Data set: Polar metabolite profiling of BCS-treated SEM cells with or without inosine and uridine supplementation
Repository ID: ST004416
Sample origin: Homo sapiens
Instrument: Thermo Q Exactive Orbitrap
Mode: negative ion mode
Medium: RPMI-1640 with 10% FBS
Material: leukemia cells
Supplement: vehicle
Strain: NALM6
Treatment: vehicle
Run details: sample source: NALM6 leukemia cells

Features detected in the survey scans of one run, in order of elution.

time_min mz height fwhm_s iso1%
3.13 319.970 1.4e6 18 -
3.13 261.958 1.3e6 21 -
3.15 257.952 1.3e6 15 -
3.15 88.106 1.2e6 20 -
3.15 173.027 1.1e6 9 -
3.17 200.984 1.1e6 17 -
3.17 139.965 7.5e5 22 -
3.21 258.011 1.5e6 9 -
3.25 394.916 1.4e6 8 -
3.29 205.983 1.4e6 8 -
3.29 92.998 9.2e5 21 -
3.30 233.977 1.8e6 16 -
3.30 126.987 1.3e6 28 -
3.32 109.985 1.4e6 24 -
3.38 202.014 1.8e6 15 -
3.38 188.985 1.7e6 22 -
3.38 177.003 1.3e6 11 -
3.42 170.009 1.0e6 10 -
3.44 197.007 1.6e6 15 -
3.46 178.988 1.5e6 10 -
3.46 151.995 1.2e6 23 -
3.48 199.991 1.2e6 16 -
3.50 246.985 1.8e6 20 -
3.57 156.003 1.6e6 14 -
3.57 310.978 1.1e6 8 -
3.61 261.990 1.8e6 10 -
3.61 132.004 1.1e6 10 -
3.65 78.906 1.2e6 38 -
3.71 167.989 1.3e6 17 -
3.76 173.027 1.4e6 9 -
3.78 126.987 1.3e6 10 -
3.80 230.996 1.7e6 7 -
3.90 258.015 1.8e6 14 -
3.90 178.988 1.4e6 7 -
3.94 241.974 1.7e6 16 -
3.94 205.992 1.7e6 10 -
3.94 156.997 1.4e6 9 -
3.96 201.997 1.7e6 48 -
4.01 198.015 1.3e6 7 -
4.03 200.984 1.8e6 23 -
